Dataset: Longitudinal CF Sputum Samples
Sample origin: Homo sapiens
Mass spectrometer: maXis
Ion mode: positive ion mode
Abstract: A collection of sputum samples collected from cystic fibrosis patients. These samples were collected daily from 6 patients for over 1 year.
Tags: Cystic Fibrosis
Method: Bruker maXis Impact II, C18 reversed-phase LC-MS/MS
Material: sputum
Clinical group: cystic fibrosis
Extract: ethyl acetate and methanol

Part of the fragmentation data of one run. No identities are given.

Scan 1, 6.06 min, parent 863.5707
strong (>30%): 453.1649
medium (5-30%): 454.1716 603.5244 604.5406 605.5497 606.5494
weak (<5%): 555.2296 717.3276

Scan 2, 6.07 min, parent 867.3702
strong (>30%): 453.1652
medium (5-30%): 454.1695 455.1635
weak (<5%): 437.1935 456.1667 605.5450

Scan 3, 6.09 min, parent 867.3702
strong (>30%): 453.1650
medium (5-30%): 185.1250 454.1674 455.1813 603.5212 603.5674 605.5453 606.5472 607.5616 764.0449
weak (<5%): 141.1409 158.1052 229.1166 256.1831 265.2654 553.6904 560.2975 604.5449 670.8563 718.3235 730.9455 760.9503

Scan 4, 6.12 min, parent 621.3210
strong (>30%): 136.0767 249.1576 250.1588 621.3178
medium (5-30%): 133.1203 135.0784 243.1311 256.1577 265.1199 277.1590 278.1611 366.1795 384.2068 437.1903 524.2614 528.7831 540.0015 550.2633 559.7548 593.2905 606.7963 614.2786

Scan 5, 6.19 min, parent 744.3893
strong (>30%): 136.0770 184.0739 249.1589 603.5280 605.5530
medium (5-30%): 161.0919 243.1393 250.1628 277.1528 332.1566 348.1885 356.1883 490.3047 518.2824 518.7923 569.3181 595.8278 596.3193 604.5356 606.5482 725.9000 726.8986

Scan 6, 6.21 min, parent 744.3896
strong (>30%): 184.0729 603.5309 605.5496 606.5463
medium (5-30%): 136.0753 243.1038 249.1603 427.2301 437.1451 437.2022 490.2896 502.7397 518.3011 532.2716 568.8142 597.8150 602.3199 603.5715 604.5242 605.6191 693.7751 738.7359

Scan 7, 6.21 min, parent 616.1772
strong (>30%): 557.1595 616.1752
medium (5-30%): 84.0898 138.0552 161.1314 168.0775 175.1149 200.0387 214.1487 295.1453 312.0874 326.9883 354.9741 368.9588 391.7288 434.1548 461.1851 552.1855 555.1597 558.1671 559.1644 599.0134

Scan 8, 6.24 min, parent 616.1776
strong (>30%): 557.1609 616.1735
medium (5-30%): 121.1033 129.1020 149.1263 205.1130 339.1153 342.9653 474.2146 501.7401
weak (<5%): 97.0637 120.0684 120.1079 195.0697 218.9861 262.2452 340.1530 435.2565 454.7040 460.1619 524.2161 546.3156

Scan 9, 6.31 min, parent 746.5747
strong (>30%): 184.0736 603.5247 605.5463 606.5452
medium (5-30%): 151.1448 185.0784 221.2266 234.9629 246.1510 265.2438 308.2986 331.1916 425.2940 432.7471 437.1854 444.2381 482.3481 527.3076 577.5187 586.1909 607.5492 647.3087

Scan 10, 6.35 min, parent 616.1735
strong (>30%): 557.1630 616.1760
medium (5-30%): 558.1660
weak (<5%): 136.0095 211.1004 213.9774 228.9846 298.9704 382.8678 389.2141 435.8849 439.8372 453.3943 481.1372 499.2222 505.7837 523.9912 530.2830 555.1607 556.1915 562.0471 614.1871

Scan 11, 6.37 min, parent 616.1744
strong (>30%): 616.1753
medium (5-30%): 557.1588 558.1717
weak (<5%): 118.0839 123.1157 133.0609 149.0662 159.1208 211.2104 219.1128 238.1263 395.1865 420.7096 437.1998 447.1974 473.1952 498.1573 542.7123 559.1599 559.2579 583.1502 614.1642

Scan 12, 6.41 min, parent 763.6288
strong (>30%): 184.0724 577.5174 578.5211
medium (5-30%): 136.0756 215.1410 232.1683 265.2473 396.2224 409.2175 431.9958 437.1967 480.2707 526.3182 535.2854 575.5045 576.4970 579.5306 580.5301 590.2589 678.8671 709.3511 760.3981

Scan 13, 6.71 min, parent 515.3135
strong (>30%): 104.1070 459.2468
medium (5-30%): 313.2716 460.2501 478.3287 485.7714 515.3182
weak (<5%): 240.0983 359.1776 478.2577 486.2793

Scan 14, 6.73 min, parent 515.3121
strong (>30%): 104.1075 459.2451
medium (5-30%): 105.1067 313.2731
weak (<5%): 146.9857 171.1017 212.0551 233.1910 292.7665 325.1812 331.9897 343.2064 375.1175 394.9204 402.2334 429.1997 457.2757 459.3126 475.2018 478.3338 500.1883 515.3072

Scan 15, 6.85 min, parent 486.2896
strong (>30%): 104.1072 184.0739 313.2719
medium (5-30%): 86.0946 98.9831 105.1064 106.1092 111.1117 125.0001 126.0050 135.1191 155.0083 166.0633 185.0774 239.2362 266.2833 314.2756 434.1698 483.3659 484.3772
weak (<5%): 83.0786 239.9748

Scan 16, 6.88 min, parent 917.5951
strong (>30%): 482.3590
medium (5-30%): 104.1055 173.1251 284.2932 338.2712 339.2856 340.2919 438.2881 445.1909 462.2925 480.3066 480.3672 481.3083 481.3461 482.2700 483.3577 504.3430 522.3488 569.1968 655.5690 656.5665 739.4436

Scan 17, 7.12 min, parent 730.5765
strong (>30%): 339.2884
medium (5-30%): 109.1009 184.0703 307.2925 308.3079 337.2726 338.2755 340.2920 392.2935 466.3299 587.5410 588.5455 589.5549 591.5654
weak (<5%): 136.1276 177.1713 295.3183 305.2886 381.1675 391.3016 393.3066 605.5679

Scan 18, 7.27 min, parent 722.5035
strong (>30%): 184.0729
medium (5-30%): 133.0883 177.1105 185.0798 247.2046 291.2288 335.2613 578.5234 722.5032
weak (<5%): 89.0590 113.0647 163.1155 221.1342 317.2564 339.2839 579.5165 585.3608 705.4808 720.5869

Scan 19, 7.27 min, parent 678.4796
strong (>30%): 133.0877 184.0739
medium (5-30%): 117.0874 131.0662 147.0872 163.1085 177.1154 247.2027 248.2105 249.0536 291.2317 341.3104 366.1501 425.2914 438.7267 493.3991 495.4144 537.3235 551.3168 592.4105 661.4499 662.4432

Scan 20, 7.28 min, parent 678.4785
strong (>30%): 184.0734
medium (5-30%): 89.0603 133.0853 147.0834 165.0903 177.1094 185.0792 221.1361 247.2044 248.2072 264.2635 291.2278 292.2326 312.9800 336.2604 530.3638 535.3084 554.0955 661.4447
weak (<5%): 149.1000 177.1285 268.1324

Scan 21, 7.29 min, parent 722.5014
strong (>30%): 184.0732
medium (5-30%): 133.0871 177.1140 185.0779 247.2063 291.2363 551.4975 577.5211 578.5130 579.5323 681.4750 705.4771 722.5043
weak (<5%): 87.0449 89.0617 165.0929 184.1078 339.2917 358.0463 531.2733 682.4802 706.4792

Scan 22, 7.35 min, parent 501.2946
strong (>30%): 461.2625
medium (5-30%): 341.3022 443.2497 462.2680 477.2225
weak (<5%): 195.0053 495.2382

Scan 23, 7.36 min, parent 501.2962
strong (>30%): 461.2621
medium (5-30%): 164.0079 443.2544 462.2637
weak (<5%): 176.9894 341.3011 342.3091 495.2379

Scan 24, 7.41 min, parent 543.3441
strong (>30%): 104.1077 487.2749
medium (5-30%): 146.9833 341.3026 403.2289 488.2883 529.3666 543.3436
weak (<5%): 105.1060 145.0994 165.1035 184.0729 284.2914 365.0258 404.4848 444.1915 459.7987 500.2488 506.3046 506.3586 522.5267 524.5306

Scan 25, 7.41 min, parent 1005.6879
strong (>30%): 524.3682 525.3688
medium (5-30%): 129.1026 184.0750 227.1729 546.3521 604.2856 607.3212 627.5411 699.1872 885.8696 891.0073 899.4539 901.5171 933.6133
weak (<5%): 442.1954 605.5583 646.1801 752.1210 795.5963 909.5634 976.0087

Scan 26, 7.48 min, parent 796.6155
strong (>30%): 184.0733
medium (5-30%): 185.0801 343.3098 605.5500 607.5542 608.5562 735.5301 736.5302 794.4826 796.6165
weak (<5%): 195.1812 266.2486 314.2700 366.1367 511.2426 592.5601 606.5345 614.5564 655.5672 664.3292 795.1101

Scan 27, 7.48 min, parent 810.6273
strong (>30%): 184.0732
medium (5-30%): 207.9951 627.5308 629.5450
weak (<5%): 337.2707 628.5358 630.5740

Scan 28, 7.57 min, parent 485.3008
strong (>30%): 445.2687
medium (5-30%): 176.9906 294.3154 312.3303 341.3040 346.9663 427.2526 446.2654 461.2400 471.2773 479.2447
weak (<5%): 99.0481 145.1045 167.0665 179.1815 195.0012 237.8999 313.2690

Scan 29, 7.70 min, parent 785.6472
strong (>30%): 184.0732
medium (5-30%): 603.5344 605.5506
weak (<5%): 185.0767 337.2679 604.5389

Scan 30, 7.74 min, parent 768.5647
strong (>30%): 184.0725
medium (5-30%): 577.5181 627.5283 629.5461
weak (<5%): 164.0087 185.0734 578.5154 579.5180 605.5460 630.5479

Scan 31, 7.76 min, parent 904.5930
strong (>30%): 184.0732 341.3083 627.5311 628.5442
medium (5-30%): 207.9930 267.2656 283.0199 339.2953 342.3092 369.1879 436.3387 528.7438 565.8214 579.5198 606.5716 619.2372 629.5482 630.5512 631.5728 693.4418 861.4633 901.5366

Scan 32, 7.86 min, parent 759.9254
strong (>30%): 184.0740 577.5143
medium (5-30%): 185.0757 274.0917 313.2734 337.2758 339.2894 366.1373 393.2983 520.5081 578.5295 615.5654 618.5885 620.6058 657.2231 756.5623
weak (<5%): 204.0820 338.2824 365.3078 579.5198 606.5518 619.6054

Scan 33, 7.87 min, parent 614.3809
strong (>30%): 138.0559 168.0672 204.0863 264.2683 282.2767 366.1412 520.5068 521.5106
medium (5-30%): 126.0517 185.0922 186.0736 256.2705 265.2677 291.2293 293.1400 337.1737 472.2054 490.4857 502.4958 503.5002 522.5031 594.3964

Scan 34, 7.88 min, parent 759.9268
strong (>30%): 184.0727 577.5162
medium (5-30%): 185.0761 204.0829 274.0936 337.2763 338.2791 339.2900 340.2985 366.1373 520.5054 575.5026 578.5226 615.5696 616.5670 617.5855 618.5841 619.5980 620.6089
weak (<5%): 135.1194 186.0762 341.3185

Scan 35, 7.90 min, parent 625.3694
strong (>30%): 264.2695 622.0252 623.0200
medium (5-30%): 168.0665 186.0707 188.0744 204.0862 265.2837 274.0928 295.1189 339.1547 341.3748 347.0772 366.1408 409.1164 416.2292 502.4939 520.5093 560.3035 616.3804 623.0684 623.3133

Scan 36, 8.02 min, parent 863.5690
strong (>30%): 603.5329 604.5428 605.5458
medium (5-30%): 109.1009 123.1255 127.1062 184.0748 207.9947 253.1204 265.2478 267.2664 282.2838 319.2680 341.3005 506.3622 507.2875 508.2601 538.8445 601.5171 602.5295 606.5662 607.5545

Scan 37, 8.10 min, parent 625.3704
strong (>30%): 264.2665 622.0291
medium (5-30%): 95.0852 184.0735 195.1046 205.1028 265.2681 282.2859 283.2818 341.2059 341.2979 346.9711 366.1390 388.1153 439.3346 497.7533 520.4998 521.5126 616.3754 616.8613 623.0302 625.3688

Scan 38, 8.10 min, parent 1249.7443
strong (>30%): 1249.7474
medium (5-30%): 296.1297 357.2138 361.2641 455.2648 465.2269 528.2134 616.5865 704.5654 794.6085 795.6083 807.0763 811.5853 812.6022 825.6786 1247.2452 1247.6638 1247.7352
weak (<5%): 302.2218 496.3324 747.6050 1028.1680

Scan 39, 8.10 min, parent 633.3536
strong (>30%): 633.3498
medium (5-30%): 138.0633 168.0656 208.0492 261.0272 274.0921 275.0927 279.0392 328.2118 328.3166 365.1044 366.1462 369.2196 373.1277 374.0287 420.3179 449.0648 527.2498 543.2924 553.3244 561.3240 623.4171

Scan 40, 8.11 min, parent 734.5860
strong (>30%): 184.0737 339.2863
medium (5-30%): 184.1548 185.0719 307.2959 309.3013 340.2911 341.2937 392.2880 485.7459 590.5581 591.5640 592.5697 593.5771 732.6125
weak (<5%): 85.1022 136.1173 239.1218 314.2930 469.2666 549.4818 633.8594

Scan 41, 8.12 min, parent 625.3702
strong (>30%): 264.2678 622.0292
medium (5-30%): 138.0514 168.0733 204.0838 214.0677 245.0643 252.2650 265.2691 341.2997 359.9296 366.1280 366.1589 501.7621 502.5078 504.5080 507.4988 616.3638 616.8771 622.1537 623.0341 625.3699

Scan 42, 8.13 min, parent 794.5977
strong (>30%): 184.0732 605.5468 606.5504
medium (5-30%): 265.2487 341.3016 352.2849 603.5250 607.5573 608.5573 735.5283 794.5968
weak (<5%): 121.1030 185.0776 339.2878 353.2899 422.2678 737.5292

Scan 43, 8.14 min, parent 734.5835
strong (>30%): 184.0730
medium (5-30%): 339.2873 340.2924 589.5605 591.5641 592.5635
weak (<5%): 109.1011 110.1083 185.0779 247.2371 252.1357 254.0938 275.2591 297.0896 308.2956 338.2690 369.1865 392.2915 443.2038 590.5510 630.5288

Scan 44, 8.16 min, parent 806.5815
strong (>30%): 184.0732
medium (5-30%): 146.9767 337.2721 361.2749 446.3411 605.5552 619.5252 627.5351 751.5211
weak (<5%): 131.0797 162.1384 185.0809 291.1152 362.2816 368.2793 389.3080 492.1922 603.5336 621.5704 645.4984 802.6498 803.4593

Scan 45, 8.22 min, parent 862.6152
strong (>30%): 204.0826 603.5330 604.5333 605.5478
medium (5-30%): 122.1017 186.0749 208.0013 264.2654 282.2827 337.2742 350.1454 366.1425 520.4865 521.4835 601.5208 602.5076 606.5461 607.3391 715.2732 825.5876 844.5984 845.6178

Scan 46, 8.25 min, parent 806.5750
strong (>30%): 184.0730
medium (5-30%): 146.9811 185.0751 207.9998 337.2701 361.2733 665.5932 803.6647 806.5695
weak (<5%): 133.1044 139.0965 177.1648 316.2669 338.2796 363.2923 509.2732 619.5233 620.5334 668.6007 751.5255 798.9304 802.6878

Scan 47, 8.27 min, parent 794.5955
strong (>30%): 184.0733 605.5455 606.5520
medium (5-30%): 121.1062 135.1160 168.0642 185.0746 186.0751 264.2686 265.2617 339.2901 352.2842 366.1471 603.5294 607.5477 608.5607 735.5330 790.6165 792.5969
weak (<5%): 146.9797 340.2897 520.4996

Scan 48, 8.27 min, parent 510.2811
strong (>30%): 453.2131 510.2795
medium (5-30%): 168.0626 180.9552 185.1579 203.0505 213.0694 226.9559 265.1090 282.1007 313.2846 327.2401 342.3188 354.3730 396.1743 404.3593 407.2422 451.2525 454.2184

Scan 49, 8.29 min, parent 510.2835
strong (>30%): 453.2114 510.2833
medium (5-30%): 120.0855 138.0536 169.0797 237.1100 267.2666 271.1439 289.2300 323.2253 336.3328 340.2886 366.3094 367.3153 369.3426 376.1644 386.0891 397.1724 430.3291 454.2266 455.2097 492.3714

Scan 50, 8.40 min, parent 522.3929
strong (>30%): 348.3626 349.3627
medium (5-30%): 88.0365 95.0837 98.9819 111.1119 112.1136 124.9991 146.9805 155.0081 184.0782 193.0861 221.0800 251.1250 304.2994 358.2513 366.3718 367.3683 403.2751 446.3452 502.3722 520.3717

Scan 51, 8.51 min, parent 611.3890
strong (>30%): 264.2671 611.3884
medium (5-30%): 126.0518 138.0541 168.0635 179.0924 186.0761 204.0887 276.1349 282.2773 333.2559 336.0626 369.1544 425.1997
weak (<5%): 82.0701 127.0450 163.0825 206.0840 291.1359 370.1883 502.5027 521.5135

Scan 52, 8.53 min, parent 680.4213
strong (>30%): 184.0719 680.4178
medium (5-30%): 323.1815 495.2718 551.3214 552.3362 607.3900 608.3879 663.4652 677.3968
weak (<5%): 86.0996 185.0786 282.2882 314.2710 401.2306 439.3142 495.4061 497.2851 664.4506 678.4061 678.4612 678.5583

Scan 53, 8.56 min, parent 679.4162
strong (>30%): 184.0743 495.2671 551.3271 607.4011 664.4561 679.4162
medium (5-30%): 185.0813 295.1167 325.2167 381.1914 439.2037 495.4057 496.2711 496.4247 519.2673 552.3305 553.3337 608.3940 609.3918 663.4481 677.4056 677.4427

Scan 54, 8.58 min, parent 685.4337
strong (>30%): 184.0732
medium (5-30%): 685.4321

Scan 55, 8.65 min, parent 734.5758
strong (>30%): 184.0734
medium (5-30%): 339.2916 340.2929 591.5259 591.5651
weak (<5%): 109.0984 185.0680 265.2554 341.2938 389.3027 393.2892 549.4555 589.5427 590.5622

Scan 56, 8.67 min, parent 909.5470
strong (>30%): 184.0714 283.0176 629.5530 909.5390
medium (5-30%): 123.0398 186.0750 200.1442 275.2000 276.1189 293.2877 312.2212 342.3073 424.9348 511.2534 530.3702 565.5441 627.5383 628.5491 630.5426 633.5537 653.5571 906.7214

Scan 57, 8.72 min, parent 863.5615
strong (>30%): 184.0747 603.5337 605.5458
medium (5-30%): 137.0558 149.1271 151.1453 207.1726 207.9979 252.1160 265.2475 267.2681 341.3010 578.2517 585.4212 599.4956 601.5244 602.5262 604.5309 606.5488 607.5462 735.5593 859.4830

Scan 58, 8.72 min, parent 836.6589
strong (>30%): 184.0737 653.5538 655.5663
medium (5-30%): 207.9953 229.9789 361.2733 362.2700 389.3038 474.3766 575.5161 577.5150 651.5344 652.5867 653.6061 749.4991 775.5818 776.5875 776.6306 777.6214 778.6119 833.6422 836.6701

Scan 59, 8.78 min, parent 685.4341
strong (>30%): 184.0734 685.4313
weak (<5%): 101.0701 104.1052 110.0240 138.9773 167.1030 177.1113 184.1354 205.1189 208.0025 298.1649 321.0696 366.2041 421.2996 493.2945 552.3286 552.3831 553.3258

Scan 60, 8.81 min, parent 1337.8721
strong (>30%): 366.1400 367.1387
medium (5-30%): 139.0625 168.0660 184.0705 528.1985 631.6103 690.2565 795.6104 813.7056 826.6703 847.6910 972.7396
weak (<5%): 528.1475 650.6635 689.5519 753.5117 769.5878 790.6626 810.5961 1319.8368

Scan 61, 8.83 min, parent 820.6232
strong (>30%): 184.0736
medium (5-30%): 185.0756 186.0774 820.6128
weak (<5%): 146.9752 617.5791 633.5159 633.5615 637.5453 681.6159 816.6559

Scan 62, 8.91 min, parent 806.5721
strong (>30%): 184.0728
medium (5-30%): 146.9818 185.0766 337.2713 361.2729 389.3064 619.5202 627.5355 751.5200 802.6595
weak (<5%): 208.0009 382.2777 446.4349 465.4454 495.3576 603.5275 605.5533 620.4805 665.5709

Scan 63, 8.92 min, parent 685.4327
strong (>30%): 184.0721 685.4340
medium (5-30%): 122.1019
weak (<5%): 86.1017 124.9994 137.1311 147.0075 147.1269 251.0954 337.1966 338.2712 339.2805 351.1804 363.2032 497.5325 534.2504 552.3328 577.4097 609.3814 681.5904 683.4507
